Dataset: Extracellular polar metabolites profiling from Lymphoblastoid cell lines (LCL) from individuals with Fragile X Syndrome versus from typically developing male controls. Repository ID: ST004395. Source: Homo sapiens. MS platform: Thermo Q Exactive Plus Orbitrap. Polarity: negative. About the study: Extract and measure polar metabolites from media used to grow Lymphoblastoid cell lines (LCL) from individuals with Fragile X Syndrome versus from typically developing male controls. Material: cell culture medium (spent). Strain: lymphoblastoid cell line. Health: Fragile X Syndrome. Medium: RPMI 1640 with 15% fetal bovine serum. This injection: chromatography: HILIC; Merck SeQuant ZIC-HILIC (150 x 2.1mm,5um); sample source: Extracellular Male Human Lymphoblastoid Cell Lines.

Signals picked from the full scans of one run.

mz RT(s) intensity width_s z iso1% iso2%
478.935 567 5.1e4 6 - - -
203.057 567 5.0e4 15 - - -
139.014 567 4.9e4 7 - - -
278.981 567 4.4e4 13 - - -
358.975 567 2.0e5 6 - - -
456.953 567 5.2e4 5 - - -
261.029 567 4.2e4 15 - - -
134.035 568 3.6e5 26 - - -
336.994 568 3.0e5 6 - - -
274.872 568 2.3e5 3 - - -
303.084 568 2.1e5 12 1 13 -
94.003 568 1.1e5 6 - - -
134.071 568 8.2e4 16 - - -
96.055 568 7.7e4 13 - - -
294.832 568 6.0e4 4 - - -
115.050 568 5.7e4 48 - - -
199.073 568 5.3e4 19 - - -
328.937 568 5.2e4 3 - - -
103.998 568 5.2e4 26 - - -
153.030 568 4.8e4 42 - - -
490.891 568 4.8e4 7 - - -
118.003 568 4.7e4 15 - - -
392.914 568 4.5e4 10 - - -
115.002 570 2.2e5 6 - - -
296.820 570 3.7e5 5 1 20 6
229.012 571 6.1e4 13 - - -
157.013 571 4.6e4 9 - - -
103.002 573 9.9e4 12 - - -
412.870 574 2.4e5 29 - - -
170.899 574 5.7e4 17 - - -
308.058 574 4.3e4 30 - - -
390.901 576 2.9e5 15 - - -
80.962 576 2.2e5 13 - - -
163.024 576 1.1e5 14 - - -
250.856 576 5.7e4 20 - - -
314.893 576 4.7e4 56 - - -
199.062 576 4.5e4 7 - - -
608.838 576 4.3e4 17 - - -
118.950 577 1.9e5 23 - - -
610.800 577 1.5e5 14 - - -
534.805 577 9.0e4 20 - - -
316.869 577 8.3e4 12 - - -
118.050 577 5.5e4 19 - - -
128.070 577 4.9e4 12 - - -
276.861 577 9.3e4 13 - - -
198.917 578 2.4e5 36 - - -
136.948 578 2.0e5 29 - - -
436.828 578 1.8e5 17 1 4 -
398.886 578 1.2e5 12 - - -
131.045 578 1.2e5 10 - - -
333.059 578 9.4e4 12 - - -
586.855 578 7.0e4 10 - - -
446.821 578 6.9e4 20 - - -
133.064 578 4.8e4 16 - - -
221.060 578 4.6e4 14 - - -
226.002 578 4.4e4 13 - - -
488.878 579 1.0e5 16 - - -
259.022 579 6.1e4 21 - - -
230.997 579 5.9e4 16 - - -
149.046 580 2.2e5 7 - - -
94.003 580 9.0e4 4 - - -
216.916 580 8.7e4 16 - - -
595.145 580 8.3e4 19 - - -
162.078 580 8.2e4 6 - - -
140.045 580 7.6e4 6 - - -
164.082 580 6.2e4 30 - - -
136.961 580 5.7e4 17 - - -
92.994 580 4.5e4 16 - - -
104.034 580 4.5e4 14 - - -
189.077 581 2.9e5 13 - - -
198.078 581 2.6e5 7 - - -
90.026 581 2.5e5 52 - - -
160.051 581 2.5e5 10 - - -
216.088 581 1.9e5 17 - - -
184.062 581 1.7e5 6 - - -
135.017 581 1.7e5 13 - - -
213.089 581 1.7e5 7 - - -
225.089 581 1.3e5 3 - - -
228.089 581 1.3e5 3 - - -
211.073 581 1.3e5 6 - - -
200.057 581 1.1e5 6 - - -
160.062 581 9.4e4 6 - - -
237.089 581 8.6e4 4 - - -
135.030 581 8.1e4 9 - - -
239.105 581 8.1e4 4 - - -
226.073 581 7.7e4 3 - - -
177.040 581 7.7e4 19 - - -
72.992 581 6.9e4 19 - - -
229.084 581 6.9e4 3 - - -
230.068 581 6.5e4 4 - - -
510.860 581 6.4e4 20 - - -
180.066 581 6.2e4 13 - - -
240.089 581 6.1e4 4 - - -
251.105 581 5.9e4 4 - - -
416.842 581 5.5e4 12 - - -
252.100 581 5.4e4 4 - - -
253.084 581 5.1e4 4 - - -
172.142 581 5.1e4 9 - - -
227.104 581 4.7e4 4 - - -
231.006 581 4.6e4 13 - - -
267.100 581 4.4e4 4 - - -
112.998 581 4.4e4 7 - - -
244.084 581 4.3e4 4 - - -
71.012 583 2.0e5 17 - - -
181.071 583 1.5e5 20 - - -
135.944 583 1.1e5 17 - - -
143.034 583 6.6e4 17 - - -
164.115 583 4.6e4 7 - - -
263.003 583 4.5e4 13 - - -
412.883 584 2.6e5 26 - - -
131.045 584 1.2e5 7 - - -
238.977 584 8.5e4 11 - - -
83.012 584 5.5e4 30 - - -
168.990 586 9.3e4 10 - - -
196.884 586 8.4e4 6 - - -
312.172 586 7.5e4 26 - - -
532.842 586 7.3e4 29 - - -
447.818 586 5.0e4 26 - - -
96.959 587 2.6e5 13 - - -
172.062 587 2.4e5 17 - - -
125.023 587 2.1e5 19 - - -
141.018 587 1.5e5 16 - - -
214.073 587 1.3e5 17 - - -
196.062 587 1.3e5 19 - - -
188.057 587 1.2e5 7 - - -
159.029 587 1.1e5 17 - - -
183.067 587 1.1e5 7 - - -
119.060 587 1.0e5 36 - - -
225.089 587 9.9e4 8 - - -
156.056 587 9.1e4 24 - - -
96.055 587 8.8e4 6 - - -
108.055 587 8.3e4 7 - - -
155.035 587 8.3e4 6 - - -
203.093 587 8.1e4 24 - - -
133.059 587 7.6e4 36 - - -
178.061 587 7.2e4 24 - - -
191.093 587 7.0e4 6 - - -
176.082 587 6.9e4 11 - - -
142.040 587 6.8e4 10 - - -
97.028 587 6.5e4 24 - - -
204.089 587 6.3e4 6 - - -
174.078 587 6.2e4 6 - - -
437.177 587 6.2e4 18 1 21 -
223.073 587 6.1e4 3 - - -
199.073 587 6.0e4 6 - - -
358.984 587 5.9e4 7 - - -
434.852 587 5.9e4 44 1 14 11
117.045 587 5.8e4 6 - - -
96.999 587 5.6e4 10 - - -
201.037 587 5.5e4 10 - - -
205.072 587 5.4e4 6 - - -
147.055 587 5.2e4 10 - - -
185.046 587 5.1e4 6 - - -
219.088 587 4.7e4 6 - - -
230.068 587 4.6e4 4 - - -
311.169 587 2.8e5 29 - - -
339.200 587 1.5e5 26 1 26 -
159.067 588 3.4e5 29 - - -
108.019 588 3.3e5 6 - - -
147.067 588 2.7e5 7 - - -
93.008 588 2.6e5 7 - - -
119.024 588 1.8e5 9 - - -
173.046 588 1.7e5 7 - - -
190.073 588 1.6e5 33 - - -
146.035 588 1.5e5 7 - - -
99.007 588 1.3e5 23 - - -
164.046 588 1.3e5 6 - - -
158.046 588 1.2e5 7 - - -
150.030 588 1.2e5 7 - - -
152.045 588 1.2e5 7 - - -
134.071 588 1.1e5 13 - - -
409.146 588 1.0e5 23 1 44 5
166.061 588 1.0e5 6 - - -
200.093 588 9.9e4 30 - - -
110.043 588 9.0e4 7 - - -
135.066 588 8.9e4 6 - - -
174.066 588 8.3e4 6 - - -
191.057 588 8.2e4 35 - - -
138.030 588 8.2e4 6 - - -
299.015 588 7.5e4 11 - - -
158.071 588 7.3e4 14 - - -
151.050 588 7.2e4 38 - - -
169.051 588 7.2e4 11 - - -
193.072 588 5.7e4 6 - - -
126.030 588 5.6e4 24 - - -
162.030 588 5.6e4 13 - - -
169.097 588 5.1e4 70 - - -
170.046 588 5.0e4 20 - - -
176.057 588 4.5e4 6 - - -
176.889 590 2.4e5 16 - - -
423.162 590 2.3e5 16 1 22 -
225.061 590 2.1e5 13 - - -
434.864 590 1.2e5 32 - - -
170.996 590 9.4e4 27 - - -
239.077 590 5.8e4 10 - - -
198.892 591 4.0e5 19 - - -
236.902 591 2.1e5 14 - - -
277.033 591 1.5e5 12 - - -
265.148 591 1.0e5 29 1 19 -
297.153 591 9.9e4 24 1 23 -
254.913 592 4.0e5 15 - - -
278.981 593 2.0e5 9 1 12 -
180.882 593 1.2e5 16 - - -
182.996 593 1.1e5 26 - - -
220.976 593 7.7e4 14 - - -
314.881 593 6.1e4 15 - - -
532.827 593 4.8e4 33 1 20 -
110.974 593 4.7e4 19 - - -
88.003 593 4.6e4 29 - - -
152.985 594 2.9e5 13 - - -
232.046 594 1.1e5 16 - - -
120.019 594 1.1e5 13 - - -
354.839 594 7.7e4 12 1 21 -
137.046 594 5.7e4 7 - - -
100.003 594 5.2e4 27 - - -
176.046 594 5.2e4 29 - - -
172.051 594 4.7e4 27 - - -
89.026 594 4.2e4 7 - - -
494.000 594 4.2e4 19 - - -
214.035 596 3.0e5 16 - - -
174.946 596 1.8e5 62 - - -
221.030 597 8.3e4 17 - - -
275.872 597 6.2e4 35 - - -
294.825 597 5.9e4 17 - - -
157.013 597 5.8e4 16 - - -
298.046 597 4.6e4 14 - - -
271.094 597 4.6e4 16 - - -
289.104 600 1.8e5 12 1 18 -
96.055 600 7.7e4 22 - - -
104.034 600 4.4e4 10 - - -
151.061 600 4.3e4 10 - - -
98.023 601 3.9e5 10 - - -
178.050 601 7.6e4 20 - - -
274.872 603 3.3e5 38 - - -
336.888 603 1.3e5 50 - - -
303.120 603 7.5e4 13 1 9 -
176.071 603 6.5e4 93 - - -
331.972 603 4.3e4 14 - - -
138.030 604 8.0e4 36 - - -
165.077 604 5.5e4 38 - - -
135.066 604 5.4e4 16 - - -
199.062 604 5.1e4 30 - - -
148.062 604 4.6e4 25 - - -
193.072 604 4.6e4 13 - - -
289.116 606 7.4e4 10 1 10 9
176.057 606 4.6e4 22 - - -
141.066 606 4.2e4 26 - - -
216.915 607 5.6e4 41 - - -
335.158 607 5.4e4 13 - - -
213.984 609 8.4e4 16 - - -
362.051 609 5.7e4 12 1 10 -
293.136 612 5.9e4 13 - - -
259.023 613 5.7e4 13 - - -
352.850 613 5.3e4 33 - - -
230.997 615 5.0e4 15 - - -
425.081 616 1.1e5 12 1 14 7
155.035 616 6.3e4 26 - - -
238.910 616 5.3e4 40 - - -
147.030 617 5.1e4 25 - - -
481.001 617 4.4e4 13 1 26 54
134.894 619 3.5e5 35 - - -
117.927 620 3.4e5 33 - - -
201.964 620 1.3e5 17 - - -
118.997 620 1.2e5 16 - - -
440.133 622 2.3e5 12 1 19 4
219.562 622 1.6e5 13 2 25 -
116.034 622 6.7e4 141 - - -
275.089 622 6.3e4 9 1 7 5
203.057 622 4.2e4 7 - - -
101.034 622 4.2e4 28 - - -
368.059 622 6.1e4 10 1 13 6
259.013 623 4.3e4 17 - - -
350.861 625 5.0e4 32 - - -
74.992 626 1.5e5 52 - - -
117.927 628 3.6e5 6 - - -
158.943 628 7.5e4 41 - - -
168.980 629 1.7e5 16 - - -
273.883 629 8.1e4 29 - - -
139.039 629 6.6e4 13 - - -
260.892 629 6.0e4 33 - - -
195.905 630 3.9e5 39 1 9 -
146.045 630 2.7e5 15 - - -
190.035 630 9.0e4 13 - - -
176.941 630 7.7e4 38 - - -
172.957 630 4.6e4 35 - - -
96.976 632 8.2e4 54 - - -
147.030 632 8.0e4 25 - - -
211.073 632 7.2e4 7 - - -
169.051 632 6.7e4 7 - - -
220.899 632 6.5e4 46 - - -
224.915 632 5.3e4 28 - - -
172.051 632 5.0e4 6 - - -
230.104 632 6.1e4 6 - - -
243.100 632 5.8e4 6 - - -
229.084 632 5.7e4 4 - - -
226.073 632 5.6e4 6 - - -
232.084 632 4.6e4 7 - - -
96.959 633 2.9e5 10 - - -
133.040 633 1.3e5 7 - - -
201.077 633 1.1e5 7 - - -
210.078 633 1.1e5 7 - - -
196.902 633 9.3e4 58 - - -
183.067 633 9.3e4 6 - - -
196.062 633 9.1e4 6 - - -
212.094 633 8.0e4 22 - - -
200.093 633 7.1e4 7 - - -
204.088 633 6.6e4 6 - - -
205.072 633 6.4e4 7 - - -
191.093 633 6.4e4 12 - - -
176.046 633 6.4e4 7 - - -
155.035 633 6.2e4 6 - - -
174.077 633 6.2e4 7 - - -
146.965 633 5.9e4 20 - - -
199.062 633 5.8e4 6 - - -
142.040 633 5.6e4 7 - - -
238.898 633 5.5e4 38 - - -
176.057 633 5.0e4 6 - - -
135.066 633 4.9e4 19 - - -
176.082 633 4.7e4 6 - - -
182.046 633 4.4e4 6 - - -
99.044 633 4.2e4 31 - - -
272.883 635 3.6e5 32 - - -
192.911 635 1.4e5 39 - - -
187.024 636 7.2e4 13 - - -
143.034 636 5.5e4 20 - - -
205.035 639 1.2e5 31 - - -
174.066 639 8.9e4 13 - - -
134.071 639 8.9e4 52 - - -
135.019 639 6.8e4 7 - - -
162.077 639 6.7e4 12 - - -
140.045 639 6.4e4 7 - - -
203.057 639 6.1e4 6 - - -
185.046 639 5.7e4 6 - - -
162.030 639 5.5e4 22 - - -
176.057 639 5.1e4 10 - - -
176.082 639 4.7e4 13 - - -
90.008 641 4.0e5 15 - - -
161.913 641 1.3e5 38 - - -
201.135 641 1.3e5 17 - - -
135.030 641 7.3e4 9 - - -
120.019 641 7.0e4 13 - - -
217.853 641 6.8e4 42 - - -
135.066 641 6.8e4 7 - - -
146.054 641 6.5e4 25 - - -
199.073 641 6.2e4 19 - - -
107.036 641 5.9e4 6 - - -
132.019 641 5.9e4 7 - - -
193.072 641 5.8e4 16 - - -
172.051 641 5.7e4 10 - - -
204.088 641 5.6e4 13 - - -
240.870 641 5.6e4 26 - - -
137.046 641 5.2e4 7 - - -
90.922 641 4.7e4 64 - - -
118.003 641 4.7e4 10 - - -
151.061 641 4.7e4 6 - - -
141.066 641 4.3e4 23 - - -
148.062 641 4.2e4 6 - - -
216.853 642 3.2e5 44 - - -
294.831 642 2.3e5 38 1 31 7
89.013 642 8.1e4 6 - - -
161.082 642 7.0e4 13 - - -
158.035 642 6.8e4 15 - - -
191.057 642 6.4e4 6 - - -
199.062 642 6.0e4 13 - - -
115.029 642 5.5e4 6 - - -
194.900 642 5.0e4 7 - - -
224.094 642 4.7e4 8 - - -
222.078 642 4.5e4 4 - - -
217.072 642 4.3e4 13 - - -
88.987 644 2.5e5 15 - - -
296.820 644 2.3e5 6 1 25 3
194.936 644 1.6e5 10 - - -
216.918 644 1.5e5 9 - - -
158.933 644 7.1e4 9 - - -
336.868 644 7.1e4 6 - - -
181.071 644 5.2e4 23 - - -
110.999 644 4.4e4 113 - - -
227.104 644 4.3e4 9 - - -
266.900 644 4.2e4 7 - - -
98.023 645 4.1e5 32 - - -
91.021 645 2.3e5 246 - - -
115.919 645 7.4e4 29 - - -
287.008 645 6.2e4 9 - - -
320.828 645 4.6e4 14 - - -
250.837 645 9.6e4 22 - - -
268.997 646 3.6e5 15 1 7 2
96.955 646 1.7e5 4 - - -
79.956 646 1.5e5 7 - - -
251.867 647 4.7e4 6 - - -
135.055 648 1.2e5 16 - - -
96.976 648 9.2e4 15 - - -
155.035 648 6.8e4 4 - - -
194.916 648 5.4e4 6 - - -
253.084 648 4.3e4 9 - - -
456.808 648 1.3e5 18 - - -
118.941 649 3.9e5 10 - - -
197.885 649 2.9e5 20 1 15 -
121.028 649 2.8e5 100 - - -
194.890 649 1.5e5 20 - - -
136.939 649 1.2e5 22 - - -
